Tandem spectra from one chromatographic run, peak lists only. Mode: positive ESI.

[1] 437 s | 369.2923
119.9479 21
124.0004 50
198.9449 50
222.7998 36
228.0892 59
247.1439 46
284.0974 49
295.2176 51
301.1392 38
304.8948 59
305.8164 64
308.3066 37
310.1405 42
310.3369 55
315.8165 26
323.8571 40
324.3259 83
324.3553 73
325.1586 79
325.3237 46
327.6974 40
345.0237 49
349.2845 40
350.2039 60
351.2588 45
352.3115 36
352.3712 45
354.3731 100
355.3890 15
364.3751 42
366.9707 36
367.1471 97
367.1919 65
367.2873 28

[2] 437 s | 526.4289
133.0907 29
177.0940 41
179.1926 29
189.1696 24
203.1810 33
227.1703 32
280.1026 33
289.1415 39
293.2000 27
311.0174 26
325.1945 39
337.1831 50
337.2123 24
353.1974 26
353.2498 29
353.7063 24
378.2696 27
396.2896 38
397.3403 38
423.3213 29
433.2975 26
443.2935 42
451.7903 30
469.3296 24
469.3577 28
473.3244 36
475.3141 25
479.2578 26
484.3824 25
494.0982 27
499.3681 30
501.6880 34
505.3028 37
505.9812 40
526.4324 100

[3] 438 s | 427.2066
117.0939 12
120.8713 9
142.9332 9
190.2172 12
206.0684 12
226.9507 10
280.2033 7
281.1469 7
288.9325 7
289.7891 6
294.9346 7
295.2628 7
297.2806 8
303.2332 10
311.2883 17
311.3448 10
312.3253 6
327.2768 7
334.2957 11
385.1806 8
385.2080 9
394.2646 10
402.2561 11
408.2461 10
411.2314 7
411.3404 5
415.5046 7
417.9668 5
422.4220 6
424.2607 10
424.4370 12
424.4944 9
425.2085 15
425.2697 13
425.3733 7
427.2096 100

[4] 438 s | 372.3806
95.0859 20
109.1027 22
130.0275 21
209.2146 25
225.2252 14
244.0131 20
269.2384 8
281.0669 3
297.3012 20
311.3031 18
328.2858 15
336.3622 17
341.6943 22
354.3703 30
355.2774 16
355.3149 13
355.3747 37
361.0971 12
370.1631 17
370.2963 19
370.3307 19
370.3614 12
372.3856 100

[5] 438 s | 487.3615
115.0333 4
117.0336 4
174.1456 6
188.1039 7
216.0989 5
221.1339 5
234.9520 4
308.2934 4
316.7199 4
323.1170 4
331.0648 3
351.2224 5
383.2183 6
389.7251 4
396.2748 3
403.9024 4
407.2293 5
410.3116 5
419.1884 3
423.1791 4
442.2853 6
443.1522 4
444.1625 4
465.9243 4
467.3259 4
472.1443 4
472.4384 4
479.1371 4
480.0045 4
480.8072 3
484.0421 3
485.3040 4
485.5496 4
485.8610 6
487.3601 100

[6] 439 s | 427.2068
114.0916 4
129.0483 4
133.0863 4
142.9402 4
154.0834 4
175.9545 3
179.0676 3
189.1096 4
213.0200 4
226.0561 4
226.9471 3
243.2238 4
311.2872 6
312.3531 4
317.2136 3
341.9036 5
347.2505 4
351.2037 4
365.1738 4
367.2191 4
385.1770 5
386.2082 4
389.2650 3
398.3571 4
407.2810 4
411.2993 3
416.7952 3
423.5184 3
424.7891 5
425.2020 3
425.3005 9
425.3677 3
427.2104 100

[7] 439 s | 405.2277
111.0822 9
138.9986 7
151.0962 7
166.0831 10
188.0710 9
195.0705 10
217.0300 8
228.8446 8
236.2256 7
259.1292 8
270.9749 3
271.2240 5
306.6945 7
311.2952 11
315.3254 7
325.2713 100
326.2745 20
327.2800 7
328.3358 5
383.6699 4
398.9294 11
403.2582 9
403.2982 9
403.3621 7

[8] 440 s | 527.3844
141.0901 94
178.1207 84
187.1141 71
191.1873 69
202.1244 96
236.2929 24
248.9090 29
265.1939 76
279.2243 49
366.3729 61
369.2968 78
372.2017 67
378.8510 96
419.2658 69
421.3422 47
451.3318 73
452.3156 73
452.7178 31
455.7423 100
463.3111 57
465.5457 92
487.5861 75
496.1893 92
508.3575 76
510.3789 47
518.7675 25
524.7913 92
524.8278 80
525.3040 67

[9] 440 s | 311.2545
177.1684 11
199.8361 7
218.9430 8
236.1186 6
253.0300 9
255.9192 7
267.2658 8
273.7867 5
275.0957 11
293.2924 10
293.8380 12
297.2562 9
302.8447 2
303.1704 7
309.1323 10
309.2093 14
311.2554 100

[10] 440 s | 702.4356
158.9669 18
171.0651 22
181.1216 22
226.9538 18
242.0611 14
309.1533 16
365.1397 16
377.1445 14
388.2291 15
390.2592 16
427.2001 16
429.2104 16
442.7495 18
481.2736 19
524.1760 15
562.2406 18
563.8416 15
566.8779 14
631.1722 17
659.4486 16
677.6815 19
682.4462 15
698.3755 17
698.4175 14
699.1121 14
699.1647 16
699.3752 15
699.4821 20
699.9528 26
700.0122 16
700.1713 14
700.4178 14
700.4599 20
700.4952 18
700.8761 14
702.4455 100

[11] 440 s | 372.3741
203.1131 44
209.0618 38
226.9487 55
279.1245 39
283.2597 30
290.3141 45
302.2112 64
313.2754 50
324.3305 49
324.3557 40
336.3472 49
337.3810 34
352.3680 59
354.3682 51
355.3895 44
359.0572 26
370.3029 39
370.3251 100
370.3954 31

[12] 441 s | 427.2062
142.9501 6
147.0646 9
166.0419 4
211.1994 7
309.2720 8
311.2953 15
342.2677 7
360.9601 6
365.1735 6
366.3192 6
371.7292 6
385.1876 4
386.3760 5
391.2935 5
396.4522 9
406.2971 7
410.8996 9
412.3694 6
418.7108 8
420.0599 3
423.9195 4
424.3417 5
424.5221 3
425.1785 5
425.2113 11
425.2826 10
425.3100 5
427.2099 100

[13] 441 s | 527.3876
99.0406 17
149.1282 17
249.8800 15
302.2109 11
303.1874 10
312.2649 11
317.2011 11
327.2041 9
337.2709 15
344.3993 12
395.2286 16
416.2789 15
423.4115 9
427.2124 13
441.1549 11
445.2864 11
450.5475 9
460.2056 9
461.1668 13
463.3492 14
467.1700 11
468.0566 9
468.1901 15
469.3234 9
471.3651 15
477.3297 13
483.5069 13
491.3901 9
509.4043 14
520.6772 11
523.9522 11
524.2119 14
524.8182 17
525.3504 40
525.4085 10
527.3875 100

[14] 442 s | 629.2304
90.8849 4
105.0310 4
129.8639 4
185.0506 4
205.1662 5
217.0417 4
220.8732 7
224.1449 5
241.0959 5
254.2503 5
261.1109 5
265.1938 4
315.1557 4
320.1823 6
333.2188 4
375.2296 4
377.1714 5
412.3171 6
442.3432 4
443.2730 5
458.3163 4
466.0138 4
495.1965 4
507.2002 4
527.7864 4
557.8224 5
563.1752 4
563.7753 4
573.4475 4
611.3490 4
620.6259 5
626.1667 5
626.3768 6
626.5772 7
627.4055 5
629.2346 100

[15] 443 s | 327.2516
109.1025 13
127.1103 25
127.1272 29
183.0956 14
195.2234 14
257.0539 24
263.2495 17
265.1485 25
267.1714 5
285.1755 19
285.2663 8
309.2232 14
310.2951 10
311.2740 24
325.2002 34
325.2731 21
325.3169 18
327.2558 100

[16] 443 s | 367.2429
93.1166 2
111.9988 2
139.0410 2
184.8533 2
201.1462 2
202.1529 2
209.1541 2
210.9310 2
223.1422 2
234.7537 2
239.2517 2
243.1030 2
245.7323 2
261.1486 2
274.2087 2
293.2825 2
293.9202 2
294.2899 2
299.1951 2
315.1032 2
315.1597 2
319.8873 2
338.1641 2
339.1787 2
349.0771 2
355.2211 2
363.4116 2
364.8548 2
365.1367 31
365.2161 2
365.2619 2
365.3112 2
367.2467 100

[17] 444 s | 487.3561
106.8484 4
107.0419 4
144.9941 5
160.0750 3
183.0636 4
187.0898 3
192.0939 4
193.1242 4
201.1581 5
215.1227 4
217.1916 5
243.1278 5
260.1558 5
269.2253 3
296.2006 5
296.7386 3
313.2793 3
378.1660 4
378.2047 4
388.4648 5
402.6913 4
403.2427 3
408.3304 3
421.2038 4
427.2298 3
431.2254 4
439.3476 4
464.2460 5
468.0877 6
481.7109 6
483.6786 4
483.7093 4
484.5589 3
485.3248 4
485.3741 4
487.3618 100

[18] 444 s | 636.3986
107.9684 13
133.9212 11
158.0993 11
199.7632 13
202.1303 10
224.9206 12
226.9580 16
229.0888 14
255.2366 15
285.0953 12
294.9482 15
325.1917 11
325.2779 11
335.1878 13
352.0285 13
367.1966 11
367.2233 11
432.8678 10
451.3135 10
451.3473 11
502.2645 13
504.9041 10
511.7833 13
551.3924 11
568.9105 11
570.3734 13
609.0048 13
609.1669 15
610.2039 17
617.8483 13
621.4254 17
624.1920 13
626.3519 14
633.9375 43
634.5778 13
636.4020 100

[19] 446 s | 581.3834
133.0863 14
149.0944 16
200.1007 17
226.9548 14
244.2679 16
290.1888 17
293.1187 14
311.2602 16
321.1912 18
337.1070 18
385.1764 14
478.2397 14
483.2932 14
527.3937 15
544.3250 17
548.3500 100
548.8497 53
549.3558 42
549.8181 16
558.6740 18
558.8386 21
560.9014 19
577.8795 20
578.0182 18
578.1331 19
578.1953 15
578.3359 18
578.8474 28
578.9230 17
579.8476 14
581.3892 21

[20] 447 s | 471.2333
115.0586 6
142.9376 12
168.1102 5
201.1039 5
221.1096 4
223.1089 4
231.1292 5
240.0584 5
263.1943 2
285.7771 3
318.2936 5
322.8407 5
325.2770 6
335.9781 4
337.0807 5
339.1668 5
342.2528 4
347.2416 3
349.2808 4
385.1874 4
392.3256 5
396.2183 5
403.3216 4
412.1671 5
443.3312 3
447.0350 7
451.3165 5
453.3145 5
453.3484 3
469.2585 6
471.2375 100

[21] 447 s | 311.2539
158.0739 6
173.1040 8
195.1731 7
197.1132 8
236.2039 9
251.0201 9
255.7215 8
276.0435 5
278.8748 6
284.0839 8
297.3622 8
298.9155 6
309.1367 14
311.2564 100

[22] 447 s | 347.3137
133.0907 100
151.0995 65
236.1304 27
266.9142 22
293.2851 16

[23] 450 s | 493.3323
129.8955 19
197.2306 19
199.0572 21
210.1074 22
232.1228 21
232.1865 20
254.1422 20
276.1536 36
285.2626 18
308.2145 21
329.1293 18
330.2351 21
330.7381 21
365.7289 20
395.2266 40
395.7335 35
412.4582 20
413.3226 94
414.3249 47
415.3291 31
418.2953 27
460.3087 57
460.8039 33
461.5642 18
462.3096 23
470.2378 20
471.2958 23
482.3541 19
490.2975 84
490.8034 75
490.8596 21
491.0151 20
491.2963 36
491.3768 19
491.8008 36
493.3322 100

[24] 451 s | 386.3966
97.0659 3
109.1025 4
135.0543 3
141.0121 3
186.1869 3
198.9676 2
205.1007 3
213.2001 3
232.0745 3
263.2754 3
278.2307 3
288.2727 4
297.7935 3
303.8881 3
324.3054 3
325.8521 4
328.0978 3
336.8072 3
338.3746 3
349.2924 3
350.3766 3
351.3670 3
353.2951 3
357.1814 3
360.0912 3
366.3690 6
368.3878 38
369.3937 9
371.3099 4
384.6841 4
386.3983 100

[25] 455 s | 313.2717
105.0354 25
135.0383 19
149.0580 18
150.0633 24
166.8150 18
183.1228 27
219.1995 20
237.1169 20
239.2424 22
247.2133 14
257.2489 15
257.2744 18
258.2586 14
273.2504 14
286.8218 12
296.2998 17
303.0944 18
309.0626 11
311.1646 82
311.2182 18
313.2697 100

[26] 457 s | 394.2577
121.0986 7
131.0913 9
142.9399 6
165.0583 11
190.1370 8
205.1887 5
215.1775 8
233.2125 6
243.1270 8
247.7981 10
254.1483 9
262.1232 5
283.0883 8
316.1488 5
336.6678 8
340.6968 8
348.2993 5
352.3636 9
353.2720 3
357.2522 4
371.2340 18
373.2423 6
376.9003 10
382.4343 2
390.8169 2
392.3411 6
394.2586 100

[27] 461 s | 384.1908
89.1006 2
97.0424 3
106.8524 2
120.0672 2
122.1238 2
172.8058 3
194.8371 2
240.7685 3
243.2330 2
263.2689 2
272.0687 10
273.0674 2
284.1212 2
315.2229 2
323.2489 2
325.3385 2
327.0783 3
334.0150 2
338.3818 3
341.9550 2
351.0540 3
357.1626 2
368.3745 3
368.4084 3
369.3824 4
378.8858 2
382.0381 3
382.2677 2
384.1921 100

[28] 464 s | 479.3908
98.1061 27
98.9517 28
100.0496 31
111.1076 27
125.1336 37
133.0863 79
134.0917 35
141.1690 34
146.1034 31
147.1639 37
155.1874 31
161.1192 34
170.0049 31
177.1102 33
184.1288 27
187.1116 26
195.1231 27
221.1358 37
221.1606 33
283.1809 75
283.2634 32
284.1758 30
285.1827 27
285.2834 47
286.2756 28
288.9189 36
330.0118 29
347.3168 29
391.3300 29
395.3759 27
413.3409 27
423.3224 28
445.2286 33
459.3318 28
477.2264 39
479.3931 100

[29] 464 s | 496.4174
114.8925 20
127.1409 19
133.0841 16
177.0494 18
177.1129 34
195.1208 15
221.1458 22
226.9531 18
242.1172 22
245.1368 17
266.1805 17
283.1719 56
284.1786 17
285.2743 16
286.2660 16
294.2752 19
312.9201 15
323.2530 17
373.2358 14
386.1812 14
387.1754 15
391.3417 15
404.2385 17
429.8255 24
435.3809 15
453.3030 15
454.3290 15
476.2834 16
479.3375 17
479.3921 100
480.0350 20
480.4017 62
481.4038 33
493.3477 14
494.5819 19
496.4181 59

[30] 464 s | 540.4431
133.0818 29
211.0871 22
215.1432 24
221.1428 28
233.0309 26
277.2261 28
285.2776 30
286.2693 24
313.2899 31
313.3181 23
327.2130 24
328.2086 27
336.0775 17
357.3023 20
360.8815 14
370.1967 31
395.7322 37
433.2572 17
454.3078 20
479.3942 17
490.3065 32
497.1480 20
501.2365 27
502.7955 14
519.1807 24
523.2930 28
523.4134 100
524.4219 48
524.4683 33
525.4123 22
531.1396 15
537.3248 34
537.3732 22
538.2917 28
538.3840 15
540.4421 25

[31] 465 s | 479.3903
133.0772 53
178.1182 64
183.1335 27
198.2357 47
239.1408 30
283.1795 97
285.2713 100
329.3069 71
330.8039 8
340.2130 73
340.2975 56
347.3091 59
373.3125 47
373.3394 30
379.2736 27
392.3461 77
413.3083 77
417.3767 56
430.0852 26
435.3557 68
439.2097 59
441.2434 68
441.2810 55
441.3438 56
441.7829 59
443.3447 36
446.2368 33
449.7502 58
461.3684 30
463.4185 48
476.3135 51
477.2262 85
477.3305 44
477.3830 64
479.3905 21

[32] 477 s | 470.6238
107.0892 62
111.0047 60
135.1145 81
239.1008 56
311.2076 57
322.7484 57
335.1949 86
348.2631 76
388.8845 68
405.4877 76
436.3239 60
463.2965 71
463.3756 78
463.9565 73
464.0785 70
465.2240 100
466.5214 59
467.0417 59
468.8155 56
468.9727 86

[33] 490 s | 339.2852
202.2046 17
278.2058 11
279.2692 13
293.2578 9
298.0287 10
303.3614 12
337.1609 100
337.2308 10

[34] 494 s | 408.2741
151.0791 8
157.0848 6
199.0267 5
221.1752 10
225.2609 6
236.1553 7
269.9538 3
294.9274 5
295.2523 6
296.6938 8
338.9622 4
350.1822 4
365.9312 5
387.3316 4
389.9055 6
397.2897 5
402.8188 3
403.3942 5
405.7722 6
408.2757 100

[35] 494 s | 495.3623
223.0082 7
226.9553 14
270.3071 8
283.1559 6
294.9274 9
312.6593 7
316.7727 8
344.7544 11
351.3377 11
355.2845 6
356.2531 9
362.9399 10
364.6569 9
381.2826 9
381.2964 10
381.3114 7
381.3240 10
382.2912 8
395.2727 6
403.9221 11
421.2729 8
424.9205 7
427.3240 8
428.8147 7
430.9317 7
433.2982 9
450.4256 6
471.7979 7
487.7093 7
490.7689 11
491.5099 8
493.2411 9
493.3458 9
495.3678 100

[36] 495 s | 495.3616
165.0792 18
175.1028 27
224.1034 14
226.9518 18
227.1918 7
337.1910 19
362.9145 21
377.3264 22
381.2908 43
400.2504 13
408.8612 24
423.3015 23
447.3221 17
455.3474 19
457.3755 20
474.8160 18
475.3583 24
485.3343 23
493.2766 24
493.3119 35
495.3640 100

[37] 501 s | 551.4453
125.0575 25
133.0882 24
134.0889 26
163.0596 20
170.1990 30
177.1129 46
183.2030 21
187.0075 24
187.0974 30
195.1173 26
221.1450 24
222.1376 31
226.2591 20
236.2434 22
264.2639 23
269.2799 23
283.1753 20
313.1302 22
313.3092 32
327.2000 25
328.2161 35
355.2949 20
357.3280 19
375.3451 21
377.3485 20
455.3207 19
467.2425 22
481.2594 23
483.2346 22
485.3725 19
518.3435 25
530.0099 37
548.3336 34
548.3773 29
549.3674 100
551.4471 43

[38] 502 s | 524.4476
118.0971 16
126.1348 16
133.0849 19
134.0866 19
161.1262 16
177.1100 15
178.1230 19
184.9204 15
195.1257 14
215.1424 11
242.8416 14
269.1460 11
283.1700 14
300.9386 13
313.3064 27
331.2193 20
357.3401 22
375.3369 14
390.6830 18
409.2304 13
419.3458 12
420.3735 19
421.6681 13
457.2466 11
474.4158 15
483.2244 14
484.9384 18
507.4258 100
508.4252 24
509.3755 11
509.4133 12
509.4609 12
511.4991 13
524.4502 24

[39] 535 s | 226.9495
102.0541 17
140.9932 30
158.9655 100
159.9690 35
193.0880 29

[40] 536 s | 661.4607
86.8718 36
148.9489 35
184.8901 32
203.9143 41
259.1041 31
264.1940 36
309.2790 32
327.0711 29
367.2504 35
388.8341 44
439.1979 28
456.8147 35
460.9118 32
471.8637 32
485.3264 31
490.0514 41
501.0926 44
524.8199 33
557.8661 41
624.4711 32
627.4190 32
628.4173 37
630.4338 48
636.0634 39
640.9468 36
642.6107 33
647.4583 32
648.5375 33
657.9585 32
659.1398 46
659.4261 76
659.5090 100

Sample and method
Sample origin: Homo sapiens
Acquired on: maXis
Method: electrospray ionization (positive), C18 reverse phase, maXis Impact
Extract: ethanol-water (1:1)
Material: skin swab
Clinical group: healthy
Study: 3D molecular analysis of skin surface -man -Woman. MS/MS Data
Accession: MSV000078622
